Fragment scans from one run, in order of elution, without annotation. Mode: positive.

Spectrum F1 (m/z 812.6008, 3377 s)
183.9935 100 | 184.9602 18 | 752.5953 16 | 207.9167 4 | 753.5959 4 | 725.5634 4 | 751.6089 4 | 605.6384 4 | 627.6079 4

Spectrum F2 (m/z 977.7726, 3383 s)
538.6346 100 | 960.0424 28 | 917.7986 27 | 792.9490 15 | 919.9872 11 | 961.0084 9 | 782.9025 8 | 686.6309 7 | 783.8017 7 | 367.3622 6 | 540.6797 6 | 341.2836 6 | 390.0618 6 | 813.6985 6 | 921.7654 5 | 815.5947 5 | 941.8599 5 | 678.0985 5 | 593.5688 5 | 850.1396 5 | 676.6236 4 | 793.9265 4 | 842.7198 4 | 890.4120 4 | 771.0097 4 | 775.6869 4 | 641.7322 4 | 810.0127 4 | 416.3639 4 | 790.8523 4 | 831.5965 4 | 934.9003 4 | 573.5074 4 | 796.9608 4 | 833.7560 4 | 835.8980 4

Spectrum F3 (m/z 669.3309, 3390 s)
295.2544 100 | 652.2486 85 | 339.9933 36 | 277.2845 10 | 651.0266 6 | 650.0789 4

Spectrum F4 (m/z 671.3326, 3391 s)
654.4343 100 | 295.2827 74 | 297.3150 36 | 653.8034 33 | 342.0578 31 | 296.3100 29 | 340.0388 13 | 341.1156 11 | 277.3211 11 | 652.7338 7 | 651.9631 4 | 279.2738 4

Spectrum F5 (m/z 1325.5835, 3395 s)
786.6967 100 | 760.7246 84 | 566.6249 20 | 787.7250 18 | 1308.0089 14 | 1265.8851 11 | 758.6965 11 | 808.5991 9 | 900.6943 8 | 1142.9832 8 | 1057.7173 8 | 771.6774 7 | 1253.8826 7 | 770.6880 7 | 775.5582 6 | 540.6084 6 | 769.9365 5 | 541.5456 5 | 487.5919 5 | 1264.1472 4 | 759.8112 4 | 774.1072 4 | 1059.6453 4 | 970.8618 4 | 730.4382 4 | 987.5708 3 | 336.1611 3 | 440.4874 3 | 757.8339 3 | 1272.8020 3

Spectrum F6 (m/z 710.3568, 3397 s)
266.2838 100 | 267.2874 86 | 164.0082 20 | 667.4672 19 | 120.9659 15 | 547.5073 7 | 279.2673 7 | 427.2217 6 | 569.4887 6 | 268.2908 6 | 184.0732 5 | 95.0852 4 | 135.1166 4 | 145.9971 3

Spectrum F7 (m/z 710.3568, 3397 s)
667.5986 100 | 266.2947 30 | 692.7057 12 | 386.3108 8 | 691.9064 7 | 666.9924 5 | 693.6321 5 | 585.6410 4 | 163.9962 3

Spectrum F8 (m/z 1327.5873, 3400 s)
760.7017 100 | 787.7062 16 | 761.7560 11 | 759.7869 10 | 568.6151 8 | 786.7667 6 | 758.7503 4 | 762.8401 3 | 541.6348 3

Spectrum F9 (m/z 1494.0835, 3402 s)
760.7319 100 | 734.7279 92 | 761.6600 80 | 735.7172 67 | 768.7566 40 | 769.7128 39 | 604.6260 39 | 603.6036 37 | 627.6678 33 | 628.6499 28 | 744.6390 28 | 745.7253 27 | 750.6534 26 | 762.8139 25 | 733.7655 24 | 727.6583 21 | 726.6237 20 | 775.7001 19 | 749.7818 19 | 990.8477 18 | 763.9402 16 | 995.8604 16 | 392.2682 14 | 1436.0160 14 | 944.6024 14 | 774.8590 12 | 751.5990 12 | 364.2453 12 | 748.7491 10 | 801.6377 9 | 991.8361 9 | 1437.1799 8 | 363.3055 7 | 788.8431 7 | 1452.3092 7 | 767.6302 7

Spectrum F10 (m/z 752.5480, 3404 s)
390.3221 100 | 393.3317 54 | 392.3477 40 | 734.6192 38 | 365.3050 35 | 363.3431 31 | 364.3103 30 | 394.3284 28 | 611.6155 26 | 360.2947 15 | 366.3058 14 | 388.3483 14 | 389.3711 12 | 361.3156 10 | 359.2686 8 | 387.3329 7 | 733.6315 7 | 391.2897 4 | 693.5920 3

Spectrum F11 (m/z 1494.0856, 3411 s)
775.7665 100 | 760.7178 95 | 776.7443 94 | 774.7247 86 | 768.5387 65 | 734.6454 61 | 719.7229 55 | 718.7148 48 | 748.6083 44 | 733.6810 40 | 627.7377 38 | 720.7334 35 | 1435.1929 26 | 732.9300 23 | 726.7119 22 | 990.9872 21 | 1462.0348 15 | 788.7570 14 | 790.8228 14 | 761.6346 12 | 958.8621 12 | 762.8287 11 | 902.8676 9 | 744.6448 9 | 943.7152 8 | 1422.8025 8 | 959.8418 7 | 819.8179 7 | 1433.0597 7 | 789.7313 6 | 363.4312 6 | 759.8757 6 | 603.7518 5 | 364.2825 5 | 1046.1173 5 | 1451.1241 5

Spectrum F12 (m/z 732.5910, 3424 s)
184.0025 100 | 591.6202 90 | 577.6085 12 | 714.7330 3

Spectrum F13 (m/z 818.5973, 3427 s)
183.9697 100 | 759.5805 67 | 633.6237 22 | 550.3853 17 | 758.6259 16 | 677.6016 8 | 775.5745 7 | 774.5663 7 | 676.6085 6 | 508.4011 3

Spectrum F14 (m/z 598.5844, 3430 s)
598.5920 100 | 581.4329 57 | 580.4801 56 | 465.4174 27 | 493.5116 24 | 540.6042 16 | 521.5593 14 | 562.5607 9 | 142.9382 7 | 171.0659 7 | 437.4729 7 | 542.5939 6 | 539.4362 5 | 293.2107 5 | 269.1721 5 | 311.2535 4 | 538.4521 4 | 541.8535 4 | 451.4357 4 | 553.5989 4 | 367.3936 4 | 294.2777 4 | 486.2747 3 | 479.5186 3 | 296.2902 3 | 536.1650 3 | 466.2932 3 | 565.5475 3 | 394.3947 3 | 353.3571 3 | 570.5052 3 | 325.3099 2 | 545.4808 2 | 255.2120 2 | 563.6083 2 | 339.3001 2

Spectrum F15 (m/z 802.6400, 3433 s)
184.0039 100 | 185.0034 22 | 390.3118 21 | 416.3381 18 | 603.6061 18 | 744.6495 12 | 617.7237 12 | 784.7772 11 | 743.6609 11 | 413.3982 10 | 442.4002 7 | 387.3313 7 | 759.6937 6 | 186.0257 5 | 742.6928 4 | 661.6845 4

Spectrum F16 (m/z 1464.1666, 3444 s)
720.7237 100 | 744.6979 70 | 758.6975 14 | 746.7347 12 | 734.7380 12 | 719.8702 10 | 927.7292 9 | 718.7275 9 | 745.7122 8 | 1405.2031 6 | 903.8073 5

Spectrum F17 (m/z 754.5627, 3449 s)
164.0083 100 | 613.5161 97 | 591.5339 90 | 120.9660 51 | 390.3080 43 | 391.3112 34 | 389.3050 21 | 711.4932 20 | 146.9819 15 | 695.4965 7 | 364.2606 6 | 95.0850 5 | 365.2652 5 | 266.2834 5 | 631.5255 5 | 441.2369 4 | 267.2876 4 | 121.1012 4 | 366.2653 4 | 145.9981 3 | 571.4594 3

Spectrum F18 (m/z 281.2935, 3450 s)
264.1679 100 | 246.2447 68 | 265.2794 58 | 263.2223 49 | 95.0715 11 | 245.2381 10 | 142.1037 10 | 207.2533 10 | 177.1495 9 | 189.1325 9 | 123.0357 9 | 224.0915 9 | 222.1577 9 | 182.8604 9 | 163.1322 7 | 193.2218 7 | 169.1860 7 | 150.1494 7 | 151.1947 7 | 165.1566 6 | 206.0945 6 | 237.1327 6 | 128.1446 6 | 181.1996 6 | 170.9474 5 | 236.1767 5 | 211.1426 5 | 214.0872 4 | 220.2281 4 | 122.1441 3 | 252.1807 3 | 223.1320 3

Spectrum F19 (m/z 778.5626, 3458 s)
393.3560 100 | 392.3420 76 | 390.3382 73 | 760.6757 48 | 394.3473 46 | 386.3287 38 | 389.3772 33 | 387.3238 22 | 385.3303 20 | 759.6606 12 | 464.4861 7 | 294.3033 3

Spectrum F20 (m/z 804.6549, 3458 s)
605.6563 100 | 746.7311 38 | 619.6523 11 | 745.6154 11 | 635.6146 5 | 184.0066 4 | 786.8447 3

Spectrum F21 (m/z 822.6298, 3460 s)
184.0161 100 | 763.6376 31 | 184.9854 9 | 639.6337 6 | 186.0104 3

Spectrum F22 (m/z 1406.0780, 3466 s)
703.6168 100 | 702.6174 65 | 704.6072 59 | 364.2553 40 | 926.8613 29 | 925.8500 28 | 365.2551 23 | 339.2728 16 | 562.5642 16 | 561.6211 10 | 340.3263 10 | 924.7882 9 | 563.5491 8 | 685.6177 5 | 366.2682 4 | 684.6461 3

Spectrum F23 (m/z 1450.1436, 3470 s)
747.6525 100 | 748.6937 71 | 746.6081 67 | 970.9615 4

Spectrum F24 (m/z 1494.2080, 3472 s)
747.7614 100 | 746.7887 62 | 748.7327 49 | 761.7656 16 | 760.7728 11 | 762.7742 9 | 930.8013 9 | 1435.2416 6 | 931.8135 6 | 929.8479 3

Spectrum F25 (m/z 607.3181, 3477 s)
279.1142 100 | 280.1175 98 | 223.0517 45 | 224.0552 29 | 281.1199 26 | 298.1282 18 | 607.3216 17 | 297.1247 17 | 343.0855 13 | 344.0893 13 | 241.0623 12 | 147.1168 12 | 362.0996 10 | 361.0966 9 | 494.1936 7 | 147.0206 7 | 242.0658 7 | 148.1201 7 | 305.0335 6 | 418.1620 6 | 336.1801 6 | 438.1309 5 | 299.1308 4 | 345.0910 4 | 159.0206 4 | 335.1769 4 | 225.0536 4 | 495.1966 4 | 400.1521 3 | 306.0374 3 | 417.1585 3 | 226.0707 3 | 225.0716 3 | 287.0233 3 | 165.0311 3

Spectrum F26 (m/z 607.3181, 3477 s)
279.1322 100 | 280.1182 96 | 550.3413 74 | 494.2758 73 | 241.0389 36 | 336.1997 33 | 297.1507 32 | 298.1237 31 | 551.3267 25 | 223.0195 25 | 335.2333 24 | 495.2688 22 | 493.2650 22 | 242.0433 21 | 354.2146 17 | 281.0868 17 | 344.1273 17 | 438.1777 16 | 343.1054 16 | 400.1886 15 | 224.0341 15 | 353.2234 12 | 399.1919 11 | 549.3060 10 | 437.2127 9 | 337.1886 7 | 225.0352 6 | 159.0404 6 | 299.2041 6 | 439.2009 4 | 243.0424 4 | 430.2964 4 | 355.2098 4 | 401.1860 4 | 362.1381 4 | 486.3724 3

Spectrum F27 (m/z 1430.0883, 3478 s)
728.5924 100 | 702.5703 59 | 950.8730 41 | 390.2793 35 | 364.2800 18 | 339.2936 18 | 587.6060 14 | 561.6093 9 | 710.6644 4 | 462.3218 3 | 684.6501 3

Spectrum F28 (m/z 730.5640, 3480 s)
340.2926 100 | 339.2891 67 | 341.2952 61 | 184.0732 53 | 391.2798 18 | 392.2820 10 | 390.2767 10 | 293.3029 5 | 292.2998 3

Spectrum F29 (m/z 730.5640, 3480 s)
391.2969 100 | 392.2790 66 | 390.3225 62 | 712.6144 31 | 340.3053 24 | 339.2815 16 | 341.3045 15 | 711.6790 3

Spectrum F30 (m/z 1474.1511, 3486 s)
772.6293 100 | 746.5711 48 | 995.0039 30 | 1474.1582 11 | 1023.0553 4 | 748.5369 4 | 899.9412 3 | 1323.0968 3

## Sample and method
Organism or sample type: Homo sapiens
MS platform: LTQ Orbitrap Velos
Method: lipidomics, positive mode
Material: Calu-3 2B4 cells
Treatment: icMERS-CoV infection
Time: 18 hours
Title: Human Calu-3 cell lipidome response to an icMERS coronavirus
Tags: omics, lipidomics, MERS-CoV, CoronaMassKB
